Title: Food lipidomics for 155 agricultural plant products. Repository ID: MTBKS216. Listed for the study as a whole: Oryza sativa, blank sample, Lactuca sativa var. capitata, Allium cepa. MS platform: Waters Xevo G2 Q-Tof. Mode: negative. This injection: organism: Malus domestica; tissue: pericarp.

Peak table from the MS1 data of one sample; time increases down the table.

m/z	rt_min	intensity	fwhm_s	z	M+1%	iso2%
324.712	5.92	1.5e2	3	-	-	-
101.934	5.92	3.3e2	2	-	-	-
763.599	5.92	2.3e2	2	-	-	-
1020.753	5.92	1.4e2	2	-	-	-
780.600	5.93	3.9e2	3	-	-	-
830.595	5.93	1.8e2	1	-	-	-
148.054	5.93	1.5e2	2	-	-	-
825.618	5.93	1.0e2	2	-	-	-
449.439	5.93	4.3e2	2	-	-	-
897.683	5.93	2.9e2	5	-	-	-
975.737	5.93	1.9e2	1	-	-	-
728.622	5.94	1.7e2	3	-	-	-
481.465	5.94	1.7e2	1	-	-	-
320.715	5.95	2.8e2	13	-	-	-
664.476	5.97	5.4e2	5	-	-	-
761.461	5.97	4.9e2	6	-	-	-
764.325	5.97	3.4e2	5	-	-	-
671.461	5.97	2.5e2	5	-	-	-
762.470	5.98	4.6e2	4	-	-	-
134.896	5.98	3.1e2	4	-	-	-
322.723	5.99	2.2e2	6	-	-	-
147.033	5.99	2.1e2	4	-	-	-
318.721	5.99	1.8e2	4	-	-	-
762.339	5.99	1.7e2	3	-	-	-
106.043	5.99	1.6e2	4	-	-	-
177.912	5.99	1.1e2	4	-	-	-
1029.769	6.00	3.4e2	7	-	-	-
665.480	6.00	2.3e2	6	-	-	-
766.609	6.00	2.1e2	4	-	-	-
695.465	6.01	5.2e2	8	-	-	-
200.857	6.01	1.8e2	6	-	-	-
840.717	6.02	3.7e2	4	-	-	-
670.455	6.02	2.7e2	2	-	-	-
957.743	6.02	2.2e2	3	-	-	-
693.461	6.02	2.0e2	3	-	-	-
142.882	6.02	1.9e2	2	-	-	-
599.283	6.02	1.6e2	4	-	-	-
409.401	6.03	3.3e2	2	-	-	-
598.283	6.03	2.0e2	5	-	-	-
766.622	6.04	4.7e2	5	-	-	-
147.027	6.04	4.6e2	3	-	-	-
299.208	6.04	3.9e2	10	-	-	-
517.468	6.05	2.0e2	5	-	-	-
134.896	6.08	4.5e2	7	-	-	-
739.324	6.08	4.2e2	6	-	-	-
142.884	6.08	2.8e2	6	-	-	-
696.474	6.08	2.4e2	4	-	-	-
643.510	6.09	5.9e2	4	-	-	-
657.436	6.09	4.9e2	4	-	-	-
670.463	6.09	4.7e2	4	-	-	-
182.838	6.09	4.3e2	4	-	-	-
717.457	6.09	4.1e2	5	-	-	-
449.434	6.09	3.5e2	7	-	-	-
669.474	6.09	3.2e2	7	-	-	-
600.281	6.09	2.2e2	7	-	-	-
231.931	6.09	1.4e2	7	-	-	-
691.431	6.11	2.7e2	6	-	-	-
221.838	6.11	2.6e2	3	-	-	-
886.657	6.11	1.8e2	8	-	-	-
699.496	6.13	3.2e2	5	-	-	-
959.755	6.13	2.2e2	4	-	-	-
850.629	6.14	2.2e2	3	-	-	-
200.862	6.14	2.0e2	5	-	-	-
134.035	6.14	1.5e2	7	-	-	-
729.636	6.14	1.2e2	3	-	-	-
159.977	6.16	2.9e2	3	-	-	-
107.027	6.16	1.4e2	5	-	-	-
197.811	6.17	5.6e2	8	-	-	-
437.446	6.17	2.2e2	3	-	-	-
115.005	6.18	5.0e2	12	-	-	-
695.463	6.18	4.0e2	2	-	-	-
861.660	6.18	2.1e2	4	-	-	-
197.807	6.19	4.2e2	5	-	-	-
849.651	6.19	2.9e2	3	-	-	-
147.026	6.19	2.4e2	5	-	-	-
324.716	6.19	1.3e2	2	-	-	-
110.036	6.19	1.1e2	2	-	-	-
851.652	6.19	3.1e2	3	-	-	-
691.442	6.19	2.0e2	2	-	-	-
814.555	6.19	1.9e2	2	-	-	-
144.925	6.19	1.3e2	5	-	-	-
1033.792	6.20	3.6e2	2	-	-	-
136.052	6.20	1.9e2	3	-	-	-
765.608	6.21	5.0e2	4	-	-	-
1032.763	6.21	2.2e2	2	-	-	-
148.048	6.21	1.7e2	3	-	-	-
1031.782	6.21	4.6e2	4	-	-	-
870.567	6.21	3.5e2	2	-	-	-
144.060	6.21	1.5e2	3	-	-	-
1004.740	6.22	5.0e2	2	-	-	-
561.488	6.22	3.1e2	3	-	-	-
322.719	6.22	2.0e2	2	-	-	-
142.883	6.22	3.0e2	3	-	-	-
937.712	6.22	2.0e2	3	-	-	-
195.813	6.22	4.8e2	2	-	-	-
860.662	6.22	4.0e2	3	1	61	-
764.602	6.23	3.5e2	2	-	-	-
144.881	6.23	3.0e2	3	-	-	-
322.715	6.23	2.3e2	1	-	-	-
959.759	6.23	2.0e2	3	-	-	-
